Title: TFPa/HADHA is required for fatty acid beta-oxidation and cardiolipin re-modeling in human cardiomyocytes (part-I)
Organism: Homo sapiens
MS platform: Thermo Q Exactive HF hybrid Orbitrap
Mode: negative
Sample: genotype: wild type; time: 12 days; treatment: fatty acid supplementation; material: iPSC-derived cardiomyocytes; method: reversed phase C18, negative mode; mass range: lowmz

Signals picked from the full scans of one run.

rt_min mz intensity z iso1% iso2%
0.02 132.8667 1.2e6 - - -
0.03 114.9351 3.2e6 - - -
0.03 160.8410 1.5e6 - - -
0.03 162.8381 1.3e6 - - -
0.05 232.9751 2.5e6 1 7 -
0.05 116.9333 1.6e6 - - -
0.05 116.9273 3.5e6 - - -
0.08 116.9273 4.5e6 - - -
0.08 134.8935 2.9e6 - - -
0.08 158.9381 1.5e6 1 3 2
0.08 143.9146 2.4e6 - - -
0.33 146.9650 1.6e6 - - -
0.34 116.9273 1.8e6 - - -
0.36 197.8073 3.3e7 1 2 48
0.36 195.8103 2.7e7 - - -
0.36 134.8935 2.1e7 - - -
0.36 160.8411 9.7e6 - - -
0.36 162.8381 8.3e6 1 6 14
0.36 146.9649 7.3e6 - - -
0.36 162.8414 7.0e6 - - -
0.36 136.8905 6.6e6 - - -
0.36 209.9487 5.1e6 - - -
0.36 153.8676 5.0e6 - - -
0.36 155.8646 3.3e6 - - -
0.36 201.8015 3.2e6 - - -
0.36 119.9458 2.3e6 - - -
0.36 174.8387 1.9e6 - - -
0.36 172.8416 1.8e6 - - -
0.36 187.8603 1.7e6 - - -
0.36 193.8150 1.6e6 - - -
0.36 128.0341 1.2e6 - - -
0.38 396.0870 2.4e6 - - -
0.38 333.0915 7.6e6 1 17 5
0.38 192.0481 3.6e6 1 11 -
0.38 121.0283 2.7e6 - - -
0.38 187.0063 2.3e6 - - -
0.38 353.0490 1.6e6 1 23 -
0.38 172.9905 1.4e6 - - -
0.39 513.1550 7.7e6 1 26 4
0.39 278.9813 3.9e6 - - -
0.39 277.0736 2.8e6 1 6 -
0.39 377.0857 1.7e6 1 16 27
0.39 227.0540 1.6e6 - - -
0.40 215.0322 5.3e7 1 7 35
0.40 325.1842 7.5e6 1 17 -
0.40 239.0770 6.4e6 1 9 -
0.40 267.0735 3.7e6 1 11 -
0.40 311.1688 3.2e6 1 19 -
0.40 339.1998 2.8e6 1 25 -
0.40 116.9273 2.2e6 - - -
0.40 247.0402 2.1e6 - - -
0.40 279.0389 1.3e6 - - -
0.41 145.0608 2.4e7 - - -
0.41 179.0553 1.6e7 1 7 -
0.41 391.2887 1.0e7 1 25 2
0.41 180.0658 4.9e6 1 22 -
0.41 187.0968 3.0e6 - - -
0.41 114.0548 2.9e6 - - -
0.41 135.0301 2.6e6 - - -
0.41 113.0232 2.0e6 1 8 -
0.41 377.2729 2.0e6 1 19 -
0.41 225.0613 1.9e6 - - -
0.41 269.0879 1.8e6 - - -
0.41 161.0446 1.8e6 - - -
0.41 119.0338 1.7e6 - - -
0.41 328.1071 1.4e6 - - -
0.41 356.1159 1.3e6 - - -
0.41 143.0338 1.3e6 - - -
0.41 141.0158 2.5e8 1 4 -
0.41 130.0862 2.1e7 1 7 -
0.41 212.0896 9.3e6 - - -
0.41 198.0741 3.9e6 - - -
0.41 310.1508 3.2e6 1 12 -
0.41 170.0426 2.2e6 - - -
0.41 227.0646 1.3e6 - - -
0.41 148.0427 1.2e6 - - -
0.42 127.0001 2.9e7 - - -
0.42 168.0657 2.1e7 1 9 -
0.42 150.0550 2.7e6 1 8 -
0.42 171.1017 2.6e6 - - -
0.42 485.0034 1.4e6 - - -
0.43 156.9899 1.3e7 1 5 9
0.43 100.9323 2.0e6 - - -
0.43 142.9741 1.6e6 - - -
0.44 112.9844 1.7e6 - - -
0.44 164.0708 4.0e6 1 9 -
0.44 100.9324 3.9e6 - - -
0.44 112.9844 1.8e6 - - -
0.44 203.0821 1.5e6 1 12 -
0.49 165.9782 2.6e7 1 7 9
0.51 100.9324 1.7e6 - - -
0.54 339.2653 1.4e7 1 20 3
0.54 127.0001 1.7e6 - - -
0.55 291.0698 2.9e6 1 16 4
0.57 157.1225 3.3e6 1 9 -
0.59 277.1809 1.7e6 1 18 -
0.59 146.9649 1.7e6 - - -
0.60 265.1480 2.9e6 - - -
0.61 116.9273 4.6e6 - - -
0.61 100.9324 2.6e6 - - -
0.61 297.1529 2.1e6 1 17 -
0.61 534.2278 1.7e6 - - -
0.62 749.4980 5.0e6 1 46 11
0.63 374.2447 1.4e8 1 23 3
0.63 434.2659 1.1e8 1 25 4
0.63 420.2505 5.6e7 1 23 4
0.63 410.2216 2.7e7 1 24 30
0.63 437.2404 1.1e7 1 26 4
0.63 158.9745 4.3e6 - - -
0.63 785.4748 2.8e6 1 45 40
0.63 108.5662 1.3e6 - - -
0.69 311.1687 7.3e6 1 18 4
0.70 273.0922 2.7e6 1 22 -
0.70 146.9649 1.3e6 - - -
0.72 239.1585 2.1e6 - - -
0.72 325.1842 1.1e7 1 19 4
0.72 269.2123 1.8e6 1 16 -
0.72 354.2651 1.7e6 1 25 -
0.72 293.1792 1.3e6 - - -
0.73 428.8737 7.7e6 1 11 78
0.73 390.2400 4.2e6 - - -
0.73 426.8767 3.7e6 1 9 -
0.73 432.8676 2.5e6 - - -
0.73 318.9046 2.3e6 1 7 48
0.73 488.8951 2.2e6 1 12 79
0.73 316.9076 1.9e6 - - -
0.73 100.9324 1.9e6 - - -
0.73 474.8792 1.8e6 1 11 80
0.73 339.1998 1.7e6 - - -
0.78 146.9649 1.7e6 - - -
0.79 116.9273 2.0e6 - - -
0.92 116.9273 1.7e6 - - -
0.98 158.9745 2.7e6 - - -
1.00 141.0160 3.0e6 - - -
1.02 339.1999 1.3e6 1 22 -
1.04 116.9273 1.8e6 - - -
1.06 141.0160 3.2e6 - - -
1.16 528.2734 1.4e6 1 31 6
1.18 100.9323 2.1e6 - - -
1.20 464.2782 1.3e7 1 25 4
1.22 158.9745 3.7e6 1 4 -
1.22 100.9324 2.2e6 - - -
1.23 116.9273 1.6e6 - - -
1.28 141.0160 3.3e6 - - -
1.30 100.9324 2.0e6 - - -
1.33 205.1593 4.0e6 1 14 -
1.34 554.3466 2.9e6 1 27 6
1.37 116.9273 1.3e6 - - -
1.42 277.2173 1.3e6 1 18 -
1.43 281.2486 1.6e6 1 21 2
1.44 100.9324 2.1e6 - - -
1.45 227.2013 4.8e6 1 16 -
1.46 116.9273 1.4e6 - - -
1.53 146.9649 1.4e6 - - -
1.57 436.2834 1.4e6 1 23 -
1.57 158.9745 3.5e6 - - -
1.57 100.9323 2.1e6 - - -
1.64 141.0160 3.1e6 - - -
1.65 253.2172 1.3e6 1 17 3
1.66 568.3622 9.6e6 1 30 6
1.66 554.3465 2.7e6 1 31 7
1.73 303.2329 2.0e7 1 21 2
1.73 100.9324 2.4e6 - - -
1.81 329.1911 8.2e6 1 27 4
1.81 241.2171 1.6e6 1 19 -
1.84 279.2329 2.7e7 1 20 2
1.84 116.9273 1.8e6 - - -
1.85 100.9324 3.6e6 - - -
1.91 437.2909 2.9e6 1 28 -
1.91 100.9324 2.7e6 - - -
1.91 423.2755 1.3e6 1 28 6
1.98 100.9324 2.5e6 - - -
2.03 100.9323 2.1e6 - - -
2.06 582.3782 2.3e6 1 35 6
2.08 100.9323 2.4e6 - - -
2.11 100.9323 2.4e6 - - -
2.13 305.2486 2.7e6 1 23 1
2.17 146.9649 1.6e6 - - -
2.22 258.2515 6.2e7 1 17 1
2.22 100.9323 4.8e6 - - -
2.23 514.4921 1.5e6 1 38 -
2.24 301.2384 4.6e6 1 19 -
2.24 337.2361 4.6e6 1 17 -
2.25 255.2328 5.5e8 1 17 1
2.25 158.9745 7.9e6 - - -
2.25 511.4732 5.8e6 1 39 8
2.25 116.9273 2.5e6 - - -
2.25 323.2202 1.9e6 1 22 -
2.27 305.2486 2.0e6 1 24 -
2.40 116.9273 3.3e6 - - -
2.40 464.3146 1.8e6 1 26 5
2.43 158.9745 1.0e7 1 3 1
2.43 331.2644 9.4e6 1 22 3
2.43 100.9324 6.9e6 - - -
2.43 367.2439 5.6e6 1 20 35
2.43 116.9273 5.0e6 - - -
2.43 340.2856 2.7e6 1 22 4
2.43 115.9195 1.8e6 - - -
2.43 316.2411 1.5e6 1 18 36
2.43 159.9746 1.2e6 1 11 -
2.45 281.2485 6.9e7 1 20 2
2.47 339.2329 6.6e6 1 26 4
2.53 100.9323 2.8e6 - - -
2.53 146.9649 1.5e6 - - -
2.57 100.9323 2.9e6 - - -
2.57 415.3066 1.8e6 1 27 -
2.65 146.9649 1.2e6 - - -
2.68 307.2643 2.2e6 1 22 3
2.70 100.9323 2.7e6 - - -
2.73 269.2486 2.9e6 1 20 2
2.77 242.1759 4.9e6 1 14 -
2.77 100.9323 3.5e6 - - -
2.77 157.1224 2.4e6 1 8 -
2.78 158.9745 5.6e6 - - -
2.81 158.9745 5.5e6 - - -
2.82 100.9323 4.1e6 - - -
2.83 403.3065 1.4e7 1 24 4
2.83 389.2911 5.2e6 1 24 -
2.83 116.9273 1.6e6 - - -
2.83 379.2619 1.5e6 1 26 31
2.87 146.9649 1.3e6 - - -
2.90 100.9323 3.5e6 - - -
2.92 242.1759 7.4e6 1 13 -
2.92 157.1224 4.0e6 1 9 -
2.92 100.9323 8.5e6 - - -
2.93 146.9649 1.2e6 - - -
2.94 403.3063 1.5e8 1 25 4
2.94 389.2909 5.0e7 1 23 -
2.94 379.2620 1.9e7 1 21 31
2.94 158.9745 1.4e7 - - -
2.94 367.2440 5.2e6 1 21 34
2.94 141.0159 4.3e6 - - -
2.94 116.9273 2.7e6 - - -
2.94 115.9194 2.3e6 - - -
2.94 269.2485 2.0e6 1 20 -
2.94 100.8263 1.8e6 - - -
2.94 101.9325 1.6e6 1 4 -
2.94 394.2628 1.3e6 1 27 -
2.98 373.2960 1.5e6 1 23 -
3.02 333.2800 1.6e6 1 31 -
3.09 100.9323 1.0e7 - - -
3.10 158.9745 1.6e7 1 3 -
3.10 115.9195 2.4e6 - - -
3.10 394.2629 2.4e6 1 22 -
3.10 443.3015 2.2e6 1 29 -
3.10 159.9746 1.8e6 - - -
3.10 101.9325 1.4e6 - - -
3.10 367.2440 1.3e7 1 21 31
3.10 116.9273 3.4e6 - - -
3.11 457.3171 2.4e7 1 27 4
3.11 433.2724 1.1e7 1 29 31
3.11 681.5677 1.6e6 1 46 -
3.12 283.2641 8.0e8 1 20 2
3.12 567.5360 9.0e6 1 39 8
3.12 365.2671 8.5e6 1 27 2
3.12 329.2697 7.8e6 1 22 -
3.12 615.5393 7.4e6 1 47 13
3.12 589.5182 3.8e6 1 39 -
3.12 351.2515 3.2e6 1 16 -
3.12 468.3150 1.5e6 1 28 -
3.16 146.9649 1.4e6 - - -
3.21 309.2800 4.0e6 1 24 3
3.22 417.3223 3.9e6 1 26 -
3.27 115.9195 1.4e6 - - -
3.28 158.9745 8.1e6 - - -
3.28 100.9323 5.2e6 - - -
3.28 116.9273 1.5e6 - - -
3.28 146.9649 1.3e6 - - -
3.29 313.0785 1.5e6 - - -
3.33 505.3753 3.6e6 1 37 10
3.33 463.3282 3.2e6 1 33 6
3.33 127.0001 1.8e6 1 3 -
3.33 919.3315 1.6e6 1 59 -
3.33 335.2955 1.2e6 1 21 -
3.34 943.3756 2.7e7 1 63 17
3.34 391.2886 2.0e7 1 24 3
3.34 377.2727 1.6e7 1 22 3
3.34 929.3603 1.1e7 1 59 18
3.34 491.3595 2.2e6 - - -
3.34 449.3125 1.8e6 1 35 -
3.34 329.1910 1.7e6 1 29 -
3.34 127.0001 1.7e6 1 3 -
3.35 946.3488 1.5e6 1 53 19
3.38 100.9323 4.9e6 - - -
3.38 115.9195 1.3e6 - - -
3.40 297.2798 2.0e6 1 24 -
3.44 100.9323 5.1e6 - - -
3.48 158.9745 7.9e6 - - -
3.48 116.9273 1.3e6 - - -
3.52 115.9195 1.6e6 - - -
3.53 100.9323 5.5e6 - - -
3.53 146.9649 1.3e6 - - -
3.55 116.9273 1.3e6 - - -
3.58 817.5038 2.5e6 1 47 17
3.60 743.4872 1.7e6 1 47 11
3.62 793.5037 1.9e7 1 50 13
3.62 115.9195 1.3e6 - - -
3.63 100.9323 5.2e6 - - -
3.65 134.8935 2.5e6 - - -
3.65 819.5193 1.5e6 1 49 13
3.66 769.5035 3.4e7 1 47 13
3.66 165.0399 1.9e6 - - -
3.66 869.4288 1.6e6 1 54 20
3.68 311.2956 1.2e7 1 21 2
3.70 100.9323 5.7e6 - - -
3.70 116.9273 1.2e6 - - -
3.71 158.9745 8.5e6 - - -
3.71 115.9195 1.4e6 - - -
3.73 141.0159 3.5e6 - - -
3.73 337.3113 1.4e6 1 25 -
3.75 959.3526 1.2e6 1 63 20
3.77 819.5195 2.2e6 1 52 -
3.78 795.5193 5.2e6 1 49 15
3.78 158.9745 7.8e6 1 4 -
3.78 100.9323 5.6e6 - - -
3.78 115.9195 1.4e6 - - -
3.81 1151.7070 2.4e6 1 64 26
3.84 769.5036 1.8e6 1 45 14
3.84 845.5349 1.3e6 1 56 20
3.84 115.9195 1.3e6 - - -
3.85 100.9323 5.1e6 - - -
3.88 115.9195 1.2e6 - - -
3.88 745.5038 8.9e6 1 44 13
3.89 795.5193 1.5e7 1 50 14
3.89 821.5350 3.6e6 1 59 17
3.89 134.8935 1.7e6 - - -
3.94 771.5191 4.5e7 1 47 12
3.94 871.4444 1.8e6 1 58 25
3.97 325.3111 1.6e6 1 22 -
3.98 100.9323 4.5e6 - - -
4.01 857.5196 3.2e7 1 51 15
4.06 883.5354 3.3e7 1 53 16
4.06 833.5198 5.5e6 1 43 16
4.06 449.3125 2.1e6 1 31 -
4.06 821.5350 1.7e6 1 55 -
4.07 797.5348 5.6e6 1 48 12
4.07 165.0399 1.3e6 - - -
4.08 239.0593 2.4e6 - - -
4.10 100.9323 4.9e6 - - -
4.10 134.8935 1.8e6 - - -
4.12 859.5352 5.3e6 1 49 15
4.15 759.5666 1.5e6 1 41 10
4.16 409.3112 5.7e6 1 30 5
4.18 505.3753 5.8e6 1 34 8
4.18 927.3812 4.2e6 1 64 14
4.18 515.3954 4.2e6 1 33 7
4.18 555.1709 3.7e6 1 33 7
4.18 329.1911 3.5e6 1 28 4
4.18 913.3655 1.5e6 1 56 21
4.19 463.3283 3.4e6 1 32 6
4.19 146.9649 1.8e6 - - -
4.20 747.5193 8.5e6 1 41 11
4.20 823.5508 4.6e6 1 53 17
4.20 745.5038 1.4e6 1 43 -
4.21 134.8935 1.4e6 - - -
4.23 100.9323 5.4e6 - - -
4.23 115.9195 1.4e6 - - -
4.24 885.5510 2.8e6 1 51 -
4.28 773.5349 3.0e7 1 46 12
4.28 873.4602 1.4e6 1 51 20
4.28 869.5561 1.2e6 1 55 -
4.29 339.3267 3.5e6 1 25 3
4.31 365.3424 1.7e6 1 26 -
4.32 100.9323 4.6e6 - - -
4.35 799.5507 2.1e6 1 47 11
4.35 859.5355 1.3e6 1 62 17
4.36 809.5197 4.3e6 1 47 13
4.36 100.9323 3.9e6 - - -
4.36 788.5459 2.0e6 1 45 13
4.38 100.9323 3.8e6 - - -
4.40 911.5668 1.6e6 1 57 15
4.42 835.5354 1.1e7 1 48 15
4.42 134.8935 1.6e6 - - -
4.47 985.4764 1.7e6 1 64 27
4.48 885.5509 8.6e7 1 51 16
4.48 100.9323 3.3e6 - - -
4.50 721.5037 1.5e6 1 41 12
4.52 911.5667 1.3e6 1 51 16
4.54 810.5304 6.8e6 1 43 13
4.54 239.0594 1.8e6 - - -
4.54 760.5143 1.4e6 - - -
4.55 861.5510 9.3e6 1 48 13
4.55 747.5194 9.0e6 1 43 11
4.55 826.5628 1.3e6 1 49 12
4.56 840.5771 2.8e6 1 50 17
4.57 836.5456 4.2e6 1 53 16
4.58 762.5089 1.4e6 1 49 15
4.59 134.8935 1.5e6 - - -
4.59 871.5717 1.5e6 1 54 12
4.62 353.3425 1.4e6 1 28 -
4.63 761.5824 3.8e7 1 45 12
4.63 747.5671 1.0e7 1 43 12
4.63 786.5301 7.0e6 1 44 18
4.63 814.5614 1.3e6 1 59 17
4.64 773.5348 9.6e6 1 47 -
4.66 100.9323 2.0e6 - - -
4.69 491.3595 5.4e6 1 32 7
4.70 134.8935 4.8e6 - - -
4.70 136.8905 1.5e6 - - -
4.70 775.5501 3.2e7 1 46 13
